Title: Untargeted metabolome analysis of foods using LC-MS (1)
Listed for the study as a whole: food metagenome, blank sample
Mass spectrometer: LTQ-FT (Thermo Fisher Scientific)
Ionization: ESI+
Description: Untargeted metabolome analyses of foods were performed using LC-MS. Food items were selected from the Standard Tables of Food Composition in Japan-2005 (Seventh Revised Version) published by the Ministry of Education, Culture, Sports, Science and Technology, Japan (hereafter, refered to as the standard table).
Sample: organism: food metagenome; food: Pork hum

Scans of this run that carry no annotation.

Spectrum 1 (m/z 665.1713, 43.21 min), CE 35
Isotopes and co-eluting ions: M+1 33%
(199.1052,14)
(227.1003,18)
(255.0610,999)
(503.1981,153)
(533.5029,16)
(565.4254,17)
(597.2801,24)
(620.8332,15)
(623.1340,24)
(630.6439,22)
(634.9101,42)
(637.8332,14)
(638.7898,33)
(639.6506,15)
(646.5935,24)
(648.7278,15)
(650.0186,29)
(652.9487,45)

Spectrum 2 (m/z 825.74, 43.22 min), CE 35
(587.0279,32)
(630.0862,44)
(634.8609,44)
(643.7407,52)
(644.4633,32)
(693.1423,82)
(699.3267,140)
(707.7513,49)
(736.4527,35)
(739.0756,76)
(742.3252,123)
(748.3361,504)
(769.5734,43)
(772.0408,96)
(775.4900,230)
(781.3813,999)
(803.7630,51)
(815.2005,63)

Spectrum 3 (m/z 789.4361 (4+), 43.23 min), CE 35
(607.2918,155)
(743.2188,155)
(763.2042,586)
(766.0571,105)
(850.4096,949)
(855.8903,113)
(883.4080,366)
(893.4546,107)
(916.4274,167)
(928.7974,537)
(953.4976,196)
(1899.2346,117)
(1907.0339,257)
(1909.3871,168)
(1911.4342,176)
(1961.8372,999)
(1979.9008,180)
(1988.1754,419)

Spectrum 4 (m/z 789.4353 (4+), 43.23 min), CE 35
(508.2512,147)
(607.2309,177)
(736.5061,140)
(743.1653,314)
(762.8934,388)
(763.6818,89)
(844.1381,114)
(850.3562,999)
(883.4051,599)
(887.5861,117)
(928.7889,523)
(953.4277,150)
(1840.7019,116)
(1886.1007,109)
(1895.8463,335)
(1923.0538,181)
(1946.7468,91)
(1982.9094,273)

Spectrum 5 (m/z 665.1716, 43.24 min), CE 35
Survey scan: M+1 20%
(227.1389,18)
(255.0777,999)
(503.0695,220)
(536.2379,22)
(565.3609,25)
(597.1950,28)
(626.5897,22)
(630.8427,12)
(634.6339,16)
(639.3699,12)
(647.3316,18)
(650.1943,17)
(652.7493,18)

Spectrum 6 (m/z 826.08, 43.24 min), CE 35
(634.6301,49)
(643.4146,57)
(644.0471,87)
(693.1560,50)
(693.7956,44)
(699.4072,64)
(707.4604,70)
(736.1871,50)
(738.6136,55)
(742.2241,58)
(743.0272,52)
(748.3869,523)
(772.0937,45)
(775.3205,156)
(775.9722,121)
(781.3781,999)
(782.3166,88)
(815.1356,119)

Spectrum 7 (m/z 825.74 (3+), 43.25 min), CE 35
(643.5026,155)
(693.3092,82)
(726.3792,73)
(742.3350,77)
(748.2511,562)
(772.1503,68)
(775.3930,299)
(781.3781,854)
(815.2192,122)
(923.4655,186)
(966.6883,80)
(1048.3297,559)
(1049.1172,113)
(1121.8768,999)
(1122.6786,146)
(1930.7302,146)
(1962.6041,109)
(1988.9933,99)

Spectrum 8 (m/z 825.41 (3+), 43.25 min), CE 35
(643.3219,91)
(699.3205,77)
(707.5769,89)
(742.3253,236)
(748.1840,464)
(771.6498,135)
(775.1851,384)
(781.2651,999)
(815.1746,132)
(923.2925,207)
(966.6579,68)
(1048.0841,614)
(1048.7290,221)
(1121.6750,976)
(1122.3054,286)
(1910.7040,97)
(1982.6874,273)
(1997.3743,177)

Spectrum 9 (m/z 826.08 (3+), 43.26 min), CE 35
(643.6815,89)
(742.4327,181)
(748.4460,412)
(771.9122,84)
(775.5427,188)
(781.4590,854)
(923.4394,164)
(1048.3901,474)
(1049.2240,146)
(1121.8625,999)
(1122.7092,284)
(1906.3186,306)
(1919.0042,221)
(1966.6110,154)
(1970.1039,127)
(1976.2429,122)
(1987.5363,120)
(1995.3215,364)

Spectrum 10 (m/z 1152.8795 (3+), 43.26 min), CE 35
(1122.1736,24)
(1748.9413,42)
(1876.2981,45)
(1904.8757,72)
(1915.2994,32)
(1933.1014,27)
(1939.1876,27)
(1956.5548,65)
(1964.2517,187)
(1965.9918,584)
(1968.0188,72)
(1981.5773,77)
(1982.5950,999)
(1985.1449,31)
(1988.8727,138)
(1989.9855,51)
(1991.1349,26)
(1999.4519,75)

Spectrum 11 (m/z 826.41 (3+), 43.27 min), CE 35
(693.5731,181)
(699.4936,112)
(707.5118,97)
(739.1299,91)
(742.5810,117)
(748.2451,350)
(748.8854,238)
(775.7147,198)
(781.1269,279)
(781.7416,833)
(923.2581,133)
(1048.3534,476)
(1049.2866,199)
(1121.9401,999)
(1122.8121,430)
(1961.6576,98)
(1975.1125,227)
(1977.6344,141)

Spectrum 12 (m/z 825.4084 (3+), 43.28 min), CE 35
(643.4272,88)
(693.1883,79)
(707.5667,67)
(738.8611,88)
(742.2662,114)
(748.2941,474)
(775.2934,215)
(781.3903,999)
(815.2594,118)
(922.9843,102)
(923.7954,85)
(1048.2943,566)
(1049.1843,84)
(1107.2739,63)
(1121.5913,541)
(1122.3213,727)
(1915.9099,96)
(1943.0631,99)

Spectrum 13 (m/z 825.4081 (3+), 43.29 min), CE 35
(643.4749,86)
(693.2243,66)
(742.3610,87)
(748.1951,367)
(775.1225,190)
(781.2491,840)
(815.2180,117)
(923.1828,127)
(966.9473,70)
(1048.0898,410)
(1048.6956,123)
(1121.8149,999)
(1888.3820,74)
(1890.8617,118)
(1909.3241,129)
(1934.0662,131)
(1942.4906,71)
(1993.1417,276)

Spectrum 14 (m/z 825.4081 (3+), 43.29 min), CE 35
(643.4257,96)
(693.1314,106)
(707.6529,102)
(742.5262,99)
(748.3774,501)
(771.8860,71)
(775.3852,220)
(781.4509,999)
(815.0101,70)
(923.3033,139)
(924.1168,54)
(966.6813,53)
(1048.0469,251)
(1048.6753,402)
(1121.8834,879)
(1122.7178,244)
(1962.4114,105)
(1996.2628,78)

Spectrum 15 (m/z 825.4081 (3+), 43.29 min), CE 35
(643.7451,123)
(693.4235,92)
(699.3962,100)
(707.3407,81)
(742.4404,100)
(748.4014,400)
(775.6650,180)
(781.4681,999)
(815.1058,112)
(923.3269,135)
(966.6337,103)
(1048.4480,573)
(1049.3928,145)
(1098.4252,89)
(1121.9000,854)
(1122.8926,397)
(1985.5808,140)
(1998.0209,259)

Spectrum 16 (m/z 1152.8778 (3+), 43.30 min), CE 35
(801.3955,377)
(1065.9714,432)
(1102.1724,409)
(1108.4771,500)
(1114.6329,466)
(1209.3326,260)
(1295.4448,264)
(1407.4535,241)
(1605.9966,272)
(1662.9574,286)
(1671.3212,644)
(1860.1394,405)
(1952.5515,282)
(1979.2723,891)
(1980.2887,927)
(1981.9061,400)
(1988.8793,999)
(1997.3376,387)

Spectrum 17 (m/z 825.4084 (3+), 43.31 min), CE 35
(643.4627,84)
(699.2097,54)
(748.2050,429)
(771.9324,73)
(775.1763,255)
(781.1956,838)
(815.2245,118)
(923.1138,116)
(966.7969,54)
(1039.1282,54)
(1048.2821,639)
(1112.7136,58)
(1121.7573,999)
(1786.7682,54)
(1941.5782,107)
(1949.1331,63)
(1994.2950,101)
(1997.1129,76)

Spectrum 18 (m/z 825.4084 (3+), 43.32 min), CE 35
(643.5386,120)
(707.7371,100)
(739.0450,99)
(742.5700,95)
(748.2508,368)
(748.8690,198)
(775.5404,269)
(780.9308,108)
(781.6269,850)
(922.9402,109)
(923.6978,121)
(966.7854,124)
(1048.3125,526)
(1049.1108,153)
(1121.9366,999)
(1122.7625,388)
(1952.7415,106)
(1997.2020,95)

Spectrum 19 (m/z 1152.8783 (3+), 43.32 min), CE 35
(1094.1626,100)
(1108.5509,282)
(1114.7437,256)
(1125.0626,117)
(1138.6377,91)
(1295.3127,111)
(1662.4468,155)
(1671.2571,428)
(1672.0228,139)
(1934.7311,656)
(1953.1786,291)
(1963.0350,365)
(1964.0779,92)
(1975.1080,97)
(1981.2341,143)
(1981.9445,206)
(1988.1180,180)
(1992.8485,999)

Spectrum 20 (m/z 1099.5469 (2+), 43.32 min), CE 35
(378.2317,266)
(738.2482,250)
(991.2371,169)
(999.9941,264)
(1000.6143,271)
(1009.2136,469)
(1081.6857,178)
(1361.6865,181)
(1460.7284,968)
(1461.8019,276)
(1504.7203,289)
(1575.8651,311)
(1733.7659,427)
(1734.6991,342)
(1820.8958,999)
(1821.9261,539)
(1980.8461,198)
(1993.1014,626)

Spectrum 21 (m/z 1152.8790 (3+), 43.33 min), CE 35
(1216.3008,23)
(1254.4100,35)
(1652.6520,21)
(1916.3983,364)
(1926.3059,26)
(1929.7008,172)
(1934.0851,42)
(1941.3298,26)
(1946.1945,22)
(1947.4896,30)
(1956.1793,71)
(1956.8361,24)
(1966.2683,265)
(1969.0048,91)
(1990.6530,74)
(1991.5597,28)
(1995.0402,999)
(1999.4568,32)

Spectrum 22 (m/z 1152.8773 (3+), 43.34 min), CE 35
(801.5137,81)
(1057.5254,76)
(1058.8359,104)
(1099.7548,98)
(1108.4908,348)
(1114.6134,332)
(1671.3361,449)
(1781.9954,75)
(1930.1141,86)
(1941.9607,282)
(1949.4749,116)
(1962.1205,90)
(1964.6702,123)
(1986.8646,108)
(1990.3668,99)
(1994.7540,999)
(1998.6818,381)
(1999.4924,81)

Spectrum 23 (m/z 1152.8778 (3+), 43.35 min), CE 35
(1089.6263,67)
(1108.5999,149)
(1115.1570,70)
(1218.0801,64)
(1671.2711,77)
(1871.4391,83)
(1910.2937,173)
(1938.4491,68)
(1945.3171,210)
(1960.0406,97)
(1963.6379,66)
(1972.9044,67)
(1979.2990,999)
(1981.2180,403)
(1983.5007,97)
(1986.8258,56)
(1988.1986,129)
(1994.3954,107)

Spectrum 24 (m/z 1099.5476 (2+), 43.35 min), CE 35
(738.1033,298)
(1000.2798,354)
(1460.7052,441)
(1461.7599,213)
(1504.7235,165)
(1733.7571,215)
(1734.9020,145)
(1820.9392,781)
(1822.0192,398)
(1925.6158,220)
(1942.5339,164)
(1951.7750,197)
(1954.8088,209)
(1958.1041,253)
(1971.3698,341)
(1978.0222,376)
(1981.5588,999)
(1991.0079,153)

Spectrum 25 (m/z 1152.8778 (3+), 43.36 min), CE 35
(801.3435,91)
(1059.0853,55)
(1108.8599,261)
(1114.7635,137)
(1597.0314,51)
(1606.4310,42)
(1671.3230,69)
(1671.9436,259)
(1856.8221,46)
(1934.1458,95)
(1936.3749,271)
(1947.1952,64)
(1952.1052,999)
(1954.4451,152)
(1985.4153,73)
(1987.9918,500)
(1994.6339,43)
(1999.5988,43)

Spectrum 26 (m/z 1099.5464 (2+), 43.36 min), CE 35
(1009.1327,286)
(1076.0175,244)
(1081.4626,280)
(1087.1492,271)
(1461.0669,287)
(1504.7604,280)
(1733.8967,412)
(1820.9783,314)
(1859.3640,307)
(1864.3859,231)
(1889.3499,264)
(1921.2771,342)
(1943.4008,999)
(1958.8992,714)
(1961.1827,399)
(1979.6871,324)
(1983.0964,553)
(1987.8312,554)

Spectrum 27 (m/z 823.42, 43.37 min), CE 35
(578.4882,114)
(640.4667,156)
(711.9543,32)
(717.6944,32)
(724.4820,156)
(730.0417,79)
(730.9059,66)
(740.5813,253)
(746.6501,116)
(747.6300,32)
(764.2603,148)
(767.9479,65)
(770.3304,92)
(773.6730,999)
(775.8657,53)
(779.6559,643)
(785.6550,38)
(787.5379,49)

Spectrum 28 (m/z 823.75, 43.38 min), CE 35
(578.5854,124)
(640.4899,165)
(687.1110,55)
(724.6058,129)
(729.7960,52)
(730.5453,76)
(740.6810,194)
(741.4849,37)
(746.6609,129)
(764.3068,84)
(765.2653,38)
(768.1882,90)
(770.2527,68)
(773.7880,999)
(775.6271,72)
(779.0205,41)
(779.8124,855)
(787.4288,52)

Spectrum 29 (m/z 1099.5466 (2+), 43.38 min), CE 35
(1000.1333,67)
(1212.5681,83)
(1292.7166,151)
(1460.6537,310)
(1504.9059,97)
(1662.7218,91)
(1733.8114,112)
(1820.7537,175)
(1909.6433,100)
(1918.5319,141)
(1954.3191,67)
(1955.7351,101)
(1967.2030,99)
(1969.0686,81)
(1973.1731,221)
(1975.5294,139)
(1987.5450,481)
(1992.2473,999)

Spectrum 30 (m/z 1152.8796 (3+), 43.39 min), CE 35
(1059.2603,132)
(1065.1479,157)
(1108.8608,424)
(1114.7781,289)
(1138.0386,135)
(1211.3353,120)
(1268.8804,123)
(1671.6542,999)
(1931.8409,318)
(1941.1243,440)
(1941.8187,214)
(1963.0226,782)
(1965.6028,147)
(1967.9558,233)
(1973.6672,271)
(1985.9496,802)
(1987.6946,163)
(1997.3137,122)
